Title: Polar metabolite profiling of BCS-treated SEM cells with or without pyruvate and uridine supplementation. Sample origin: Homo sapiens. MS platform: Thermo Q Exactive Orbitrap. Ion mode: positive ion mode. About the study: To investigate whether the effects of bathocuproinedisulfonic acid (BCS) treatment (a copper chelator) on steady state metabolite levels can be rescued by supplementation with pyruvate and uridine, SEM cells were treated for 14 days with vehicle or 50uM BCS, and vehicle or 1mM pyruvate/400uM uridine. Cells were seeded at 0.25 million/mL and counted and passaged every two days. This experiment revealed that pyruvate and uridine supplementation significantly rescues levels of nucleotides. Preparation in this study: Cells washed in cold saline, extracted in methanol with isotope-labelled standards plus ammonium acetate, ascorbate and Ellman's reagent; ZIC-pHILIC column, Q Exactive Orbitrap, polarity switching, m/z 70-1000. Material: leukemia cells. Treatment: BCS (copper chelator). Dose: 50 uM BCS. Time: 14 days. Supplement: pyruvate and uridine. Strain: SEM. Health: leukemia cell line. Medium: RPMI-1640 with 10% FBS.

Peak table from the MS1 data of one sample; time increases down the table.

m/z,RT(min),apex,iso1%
157.086,5.36,4.7e4,-
173.092,5.38,3.2e5,-
253.179,5.38,4.7e4,-
71.085,5.38,4.6e4,-
123.080,5.41,1.5e5,-
786.592,5.43,1.4e5,-
610.978,5.43,6.7e4,-
337.011,5.43,5.2e4,-
203.102,5.43,4.8e4,-
344.226,5.43,4.0e4,-
191.027,5.43,3.8e4,-
86.096,5.45,3.3e5,-
413.772,5.45,9.9e4,-
415.231,5.45,4.6e4,-
332.148,5.48,1.0e5,-
175.090,5.48,6.4e4,-
384.292,5.48,3.5e4,-
92.110,5.50,5.3e5,-
103.500,5.50,2.1e5,-
119.089,5.50,4.7e4,-
89.996,5.53,4.9e5,-
89.995,5.53,1.7e5,-
90.108,5.53,1.5e5,-
350.985,5.53,1.3e5,-
122.006,5.53,8.8e4,-
128.045,5.53,4.6e4,-
335.004,5.53,4.1e4,-
414.221,5.55,1.7e5,-
778.963,5.55,5.9e4,-
310.110,5.55,5.2e4,-
212.100,5.55,4.6e4,-
459.973,5.60,6.7e4,-
320.044,5.60,5.5e4,-
395.992,5.60,3.7e4,-
414.041,5.62,3.8e5,-
581.007,5.62,1.0e5,-
136.105,5.62,3.9e4,-
284.294,5.62,3.6e4,-
90.218,5.65,5.8e4,-
354.012,5.65,4.8e4,-
